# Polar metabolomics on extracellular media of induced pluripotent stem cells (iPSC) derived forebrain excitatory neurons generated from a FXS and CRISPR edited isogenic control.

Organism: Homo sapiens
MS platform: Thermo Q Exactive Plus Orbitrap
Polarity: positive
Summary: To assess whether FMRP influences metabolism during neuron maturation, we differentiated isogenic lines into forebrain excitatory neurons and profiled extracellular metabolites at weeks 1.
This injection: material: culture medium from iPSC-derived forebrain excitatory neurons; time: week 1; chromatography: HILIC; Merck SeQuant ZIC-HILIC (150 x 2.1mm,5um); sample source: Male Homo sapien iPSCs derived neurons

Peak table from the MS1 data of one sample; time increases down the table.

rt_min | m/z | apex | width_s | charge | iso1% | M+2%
12.72 | 527.252 | 3.2e4 | 9 | - | - | -
12.74 | 153.133 | 3.1e5 | 17 | - | - | -
12.74 | 359.164 | 1.3e5 | 17 | - | - | -
12.74 | 353.147 | 1.2e5 | 20 | - | - | -
12.74 | 101.108 | 1.1e5 | 23 | - | - | -
12.74 | 214.099 | 1.1e5 | 22 | - | - | -
12.74 | 212.105 | 9.3e4 | 23 | - | - | -
12.74 | 265.139 | 8.7e4 | 29 | - | - | -
12.74 | 377.162 | 5.8e4 | 19 | - | - | -
12.74 | 477.270 | 5.0e4 | 12 | - | - | -
12.74 | 600.283 | 3.3e4 | 25 | - | - | -
12.74 | 429.142 | 3.2e4 | 13 | - | - | -
12.74 | 128.144 | 2.8e4 | 96 | - | - | -
12.74 | 140.997 | 2.7e4 | 19 | - | - | -
12.74 | 162.097 | 2.4e4 | 23 | - | - | -
12.77 | 210.109 | 1.9e5 | 29 | - | - | -
12.77 | 147.119 | 1.1e5 | 16 | - | - | -
12.77 | 130.091 | 8.1e4 | 14 | - | - | -
12.77 | 147.118 | 7.8e4 | 19 | - | - | -
12.77 | 82.066 | 6.4e4 | 48 | - | - | -
12.77 | 365.105 | 5.3e4 | 23 | - | - | -
12.77 | 189.123 | 3.7e4 | 51 | - | - | -
12.77 | 232.040 | 3.6e4 | 7 | - | - | -
12.77 | 399.156 | 3.6e4 | 14 | - | - | -
12.77 | 130.080 | 3.4e4 | 14 | - | - | -
12.77 | 364.221 | 2.4e4 | 9 | - | - | -
12.77 | 371.120 | 2.3e4 | 10 | - | - | -
12.77 | 171.117 | 2.3e4 | 29 | - | - | -
12.79 | 250.051 | 4.2e5 | 26 | 1 | 9 | 12
12.79 | 102.128 | 1.9e5 | 258 | - | - | -
12.79 | 149.117 | 6.5e4 | 20 | - | - | -
12.79 | 182.085 | 5.3e4 | 36 | - | - | -
12.79 | 215.094 | 4.8e4 | 35 | - | - | -
12.79 | 582.273 | 3.4e4 | 19 | - | - | -
12.82 | 128.071 | 4.8e5 | 16 | - | - | -
12.82 | 95.061 | 4.2e5 | 40 | - | - | -
12.82 | 149.023 | 3.3e5 | 138 | - | - | -
12.82 | 140.068 | 8.5e4 | 27 | - | - | -
12.82 | 99.092 | 8.3e4 | 46 | - | - | -
12.82 | 130.106 | 5.6e4 | 20 | - | - | -
12.82 | 284.077 | 4.9e4 | 33 | - | - | -
12.82 | 267.059 | 3.7e4 | 32 | - | - | -
12.82 | 105.954 | 3.7e4 | 48 | - | - | -
12.82 | 209.128 | 3.0e4 | 27 | - | - | -
12.82 | 318.129 | 2.7e4 | 7 | - | - | -
12.82 | 286.237 | 2.6e4 | 9 | - | - | -
12.82 | 135.076 | 2.3e4 | 16 | - | - | -
12.82 | 163.098 | 2.1e4 | 10 | - | - | -
12.84 | 104.071 | 3.5e5 | 62 | - | - | -
12.84 | 225.052 | 1.2e5 | 32 | - | - | -
12.84 | 231.069 | 1.1e5 | 35 | - | - | -
12.84 | 311.035 | 4.5e4 | 27 | - | - | -
12.84 | 211.072 | 4.1e4 | 30 | - | - | -
12.84 | 289.041 | 3.4e4 | 33 | - | - | -
12.84 | 210.076 | 3.0e4 | 13 | - | - | -
12.86 | 244.097 | 4.5e4 | 29 | - | - | -
12.86 | 291.024 | 3.5e4 | 35 | - | - | -
12.86 | 142.052 | 2.6e4 | 7 | - | - | -
12.86 | 227.102 | 2.2e4 | 10 | - | - | -
12.86 | 167.082 | 2.2e4 | 14 | - | - | -
12.89 | 131.086 | 4.4e5 | 7 | - | - | -
12.89 | 192.102 | 2.9e4 | 32 | - | - | -
12.89 | 156.981 | 2.8e4 | 49 | - | - | -
12.91 | 179.154 | 8.1e4 | 68 | - | - | -
12.91 | 129.074 | 3.7e4 | 43 | - | - | -
12.94 | 156.042 | 1.1e5 | 110 | - | - | -
12.94 | 283.165 | 2.6e4 | 22 | - | - | -
12.96 | 331.016 | 3.9e4 | 14 | - | - | -
12.96 | 429.278 | 3.2e4 | 25 | - | - | -
12.96 | 103.087 | 3.2e4 | 33 | - | - | -
12.96 | 155.081 | 2.9e4 | 25 | - | - | -
12.98 | 128.071 | 4.9e5 | 17 | - | - | -
12.98 | 315.039 | 3.1e4 | 10 | - | - | -
12.98 | 234.918 | 1.9e4 | 13 | - | - | -
13.01 | 195.138 | 2.1e4 | 12 | - | - | -
13.03 | 212.986 | 1.9e4 | 10 | - | - | -
13.06 | 226.936 | 2.6e4 | 12 | - | - | -
13.08 | 121.084 | 3.1e4 | 29 | - | - | -
13.08 | 202.108 | 2.7e4 | 25 | - | - | -
13.08 | 241.180 | 2.7e4 | 17 | - | - | -
13.11 | 70.066 | 3.1e5 | 9 | - | - | -
13.11 | 150.091 | 2.8e4 | 16 | - | - | -
13.11 | 165.071 | 2.3e4 | 52 | - | - | -
13.11 | 74.077 | 2.3e4 | 30 | - | - | -
13.13 | 146.977 | 2.7e4 | 16 | - | - | -
13.15 | 175.111 | 2.9e5 | 13 | - | - | -
13.15 | 388.202 | 7.8e4 | 22 | - | - | -
13.15 | 175.106 | 4.6e4 | 36 | - | - | -
13.15 | 166.097 | 3.0e4 | 39 | - | - | -
13.15 | 134.081 | 2.9e4 | 16 | - | - | -
13.15 | 77.071 | 2.8e4 | 22 | - | - | -
13.15 | 148.087 | 2.4e4 | 39 | - | - | -
13.18 | 74.098 | 2.2e5 | 9 | - | - | -
13.18 | 175.098 | 6.9e4 | 13 | - | - | -
13.18 | 128.144 | 3.3e4 | 77 | - | - | -
13.18 | 106.053 | 2.6e4 | 16 | - | - | -
13.18 | 140.069 | 2.5e4 | 35 | - | - | -
13.20 | 175.107 | 1.0e5 | 26 | - | - | -
13.20 | 103.956 | 6.7e4 | 88 | - | - | -
13.20 | 175.131 | 6.6e4 | 25 | - | - | -
13.20 | 368.196 | 6.2e4 | 25 | - | - | -
13.20 | 175.044 | 5.6e4 | 22 | - | - | -
13.20 | 277.073 | 3.7e4 | 35 | - | - | -
13.20 | 137.107 | 3.3e4 | 48 | - | - | -
13.20 | 210.113 | 3.3e4 | 17 | - | - | -
13.20 | 259.062 | 3.0e4 | 23 | - | - | -
13.20 | 417.376 | 2.8e4 | 9 | - | - | -
13.20 | 238.180 | 2.6e4 | 103 | - | - | -
13.20 | 149.014 | 2.3e4 | 9 | - | - | -
13.23 | 371.212 | 1.3e5 | 17 | - | - | -
13.23 | 237.081 | 1.2e5 | 27 | - | - | -
13.23 | 292.198 | 9.0e4 | 20 | - | - | -
13.23 | 114.103 | 8.2e4 | 20 | - | - | -
13.23 | 253.058 | 4.4e4 | 25 | - | - | -
13.23 | 180.074 | 4.3e4 | 22 | - | - | -
13.23 | 317.060 | 3.9e4 | 26 | - | - | -
13.23 | 235.048 | 3.0e4 | 10 | - | - | -
13.23 | 311.049 | 2.6e4 | 29 | - | - | -
13.25 | 70.066 | 3.6e5 | 103 | - | - | -
13.25 | 179.090 | 1.3e5 | 20 | - | - | -
13.25 | 241.065 | 4.4e4 | 25 | - | - | -
13.25 | 317.047 | 3.8e4 | 22 | - | - | -
13.25 | 173.165 | 3.6e4 | 101 | - | - | -
13.25 | 252.144 | 2.9e4 | 22 | - | - | -
13.25 | 135.076 | 2.4e4 | 23 | - | - | -
13.27 | 349.230 | 1.6e5 | 14 | - | - | -
13.27 | 254.092 | 1.5e5 | 25 | - | - | -
13.27 | 233.915 | 7.9e4 | 53 | - | - | -
13.27 | 259.075 | 6.1e4 | 29 | - | - | -
13.27 | 393.182 | 4.3e4 | 16 | - | - | -
13.27 | 121.076 | 3.6e4 | 40 | - | - | -
13.27 | 240.113 | 3.3e4 | 9 | - | - | -
13.27 | 164.107 | 3.0e4 | 43 | - | - | -
13.27 | 409.159 | 2.6e4 | 13 | - | - | -
13.27 | 203.184 | 2.4e4 | 27 | - | - | -
13.27 | 146.977 | 2.4e4 | 19 | - | - | -
13.27 | 343.045 | 2.4e4 | 29 | - | - | -
13.30 | 157.108 | 1.2e5 | 22 | - | - | -
13.30 | 392.226 | 4.6e4 | 25 | - | - | -
13.30 | 371.200 | 4.0e4 | 16 | - | - | -
13.30 | 325.047 | 3.6e4 | 13 | - | - | -
13.30 | 182.136 | 3.1e4 | 14 | - | - | -
13.30 | 116.002 | 2.9e4 | 33 | - | - | -
13.30 | 160.116 | 2.7e4 | 30 | - | - | -
13.30 | 145.979 | 2.5e4 | 16 | - | - | -
13.30 | 684.203 | 2.2e4 | 9 | - | - | -
13.30 | 123.081 | 2.1e4 | 22 | - | - | -
13.32 | 83.061 | 2.6e5 | 19 | - | - | -
13.32 | 238.115 | 2.2e5 | 26 | - | - | -
13.32 | 175.141 | 9.1e4 | 19 | - | - | -
13.32 | 180.136 | 8.4e4 | 23 | - | - | -
13.32 | 393.194 | 5.1e4 | 16 | - | - | -
13.32 | 131.129 | 4.8e4 | 29 | - | - | -
13.32 | 146.165 | 4.6e4 | 186 | - | - | -
13.32 | 74.103 | 3.2e4 | 9 | - | - | -
13.32 | 175.150 | 2.9e4 | 16 | - | - | -
13.32 | 118.099 | 2.8e4 | 29 | - | - | -
13.35 | 219.083 | 4.0e5 | 26 | 1 | 8 | -
13.35 | 110.072 | 3.0e5 | 12 | - | - | -
13.35 | 229.166 | 8.0e4 | 48 | - | - | -
13.35 | 276.074 | 6.0e4 | 25 | - | - | -
13.35 | 175.099 | 5.7e4 | 14 | - | - | -
13.35 | 415.176 | 3.6e4 | 12 | - | - | -
13.35 | 275.040 | 3.0e4 | 20 | - | - | -
13.35 | 181.134 | 2.3e4 | 13 | - | - | -
13.35 | 135.114 | 2.2e4 | 9 | - | - | -
13.37 | 235.913 | 5.3e4 | 88 | - | - | -
13.37 | 227.102 | 2.9e4 | 43 | - | - | -
13.37 | 190.134 | 2.5e4 | 23 | - | - | -
13.39 | 279.101 | 4.2e4 | 205 | - | - | -
13.44 | 291.068 | 2.3e4 | 10 | - | - | -
13.44 | 75.103 | 2.1e4 | 9 | - | - | -
13.47 | 95.061 | 4.2e5 | 17 | - | - | -
13.47 | 247.176 | 4.1e4 | 33 | - | - | -
13.47 | 143.011 | 2.1e4 | 10 | - | - | -
13.49 | 110.072 | 2.9e5 | 6 | - | - | -
13.51 | 121.084 | 3.6e4 | 14 | - | - | -
13.56 | 209.075 | 2.6e4 | 23 | - | - | -
13.56 | 129.074 | 2.1e4 | 9 | - | - | -
13.59 | 120.091 | 4.7e4 | 45 | - | - | -
13.59 | 107.049 | 3.1e4 | 10 | - | - | -
13.59 | 213.123 | 2.7e4 | 16 | - | - | -
13.59 | 181.097 | 1.8e4 | 10 | - | - | -
13.61 | 275.091 | 3.2e4 | 164 | - | - | -
13.61 | 147.065 | 2.1e4 | 30 | - | - | -
13.64 | 212.106 | 4.0e4 | 19 | - | - | -
13.64 | 121.076 | 2.8e4 | 57 | - | - | -
13.64 | 186.912 | 2.6e4 | 83 | - | - | -
13.64 | 84.056 | 2.4e4 | 62 | - | - | -
13.64 | 200.201 | 2.0e4 | 7 | - | - | -
13.66 | 110.072 | 2.9e5 | 17 | - | - | -
13.66 | 166.098 | 3.3e4 | 105 | - | - | -
13.66 | 187.108 | 2.6e4 | 16 | - | - | -
13.66 | 185.128 | 2.2e4 | 46 | - | - | -
13.66 | 146.983 | 1.9e4 | 16 | - | - | -
13.66 | 117.960 | 1.8e4 | 9 | - | - | -
13.66 | 228.123 | 1.8e4 | 13 | - | - | -
13.68 | 113.091 | 5.3e4 | 41 | - | - | -
13.68 | 398.265 | 3.1e4 | 32 | - | - | -
13.68 | 235.080 | 2.9e4 | 38 | - | - | -
